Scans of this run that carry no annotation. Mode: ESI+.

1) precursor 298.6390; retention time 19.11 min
152.9890  0.03, 165.1867  0.03, 180.0127  0.44, 180.1803  0.09, 181.1110  0.11, 186.9788  0.03,
213.1206  0.03, 230.1154  0.02, 239.0922  0.05, 245.0532  0.04, 252.1994  0.03, 263.0910  0.05,
264.1475  0.06, 265.2090  0.06, 276.8023  0.08, 279.3421  0.07, 279.7180  0.23, 280.0918  1.00,
280.7565  0.03, 281.0518  0.17, 282.0527  0.03, 297.0460  0.03

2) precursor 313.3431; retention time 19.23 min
108.8424  0.23, 121.1152  0.42, 125.0427  0.46, 150.9910  0.31, 151.1814  0.40, 171.0894  0.97,
219.1782  0.94, 219.9903  0.27, 221.0929  0.72, 221.2433  0.29, 237.0846  0.24, 238.1783  0.43,
242.1153  0.23, 243.2718  0.37, 253.0217  0.23, 257.3163  1.00, 258.2094  0.61, 265.2404  0.21,
283.7713  0.22, 285.2099  0.64, 294.0909  0.43, 296.8971  0.30

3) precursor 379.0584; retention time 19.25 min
119.1274  0.27, 145.0070  0.25, 155.9907  0.23, 157.1104  0.29, 159.0880  0.81, 160.0611  0.27,
171.0873  0.67, 172.9594  0.26, 185.1342  0.27, 189.1279  0.26, 199.1856  0.34, 225.1323  0.31,
227.1849  0.34, 251.2960  0.27, 253.1167  1.00, 255.1415  0.30, 267.1110  0.31, 295.2797  0.62,
309.0972  0.34, 310.3236  0.39, 359.2818  0.38, 362.6812  0.24

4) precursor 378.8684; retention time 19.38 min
121.1640  0.27, 143.0988  0.31, 145.1226  0.66, 157.1121  0.36, 159.1434  0.65, 171.1154  0.54,
185.0544  0.35, 193.0922  0.37, 199.1182  0.41, 214.1873  0.24, 223.0532  0.28, 231.2088  0.32,
251.1498  0.41, 252.1771  0.48, 253.1878  1.00, 254.1357  0.48, 283.1850  0.33, 293.1575  0.46,
295.3160  0.45, 296.1058  0.24, 309.2153  0.68, 335.1541  0.33

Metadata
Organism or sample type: Fungi
Acquired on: amaZon X
Preparation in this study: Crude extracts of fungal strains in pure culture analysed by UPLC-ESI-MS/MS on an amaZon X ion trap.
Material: crude extract of pure fungal culture
Method: UPLC-ESI-MS/MS, amaZon X
Setting: root endosphere isolate
Data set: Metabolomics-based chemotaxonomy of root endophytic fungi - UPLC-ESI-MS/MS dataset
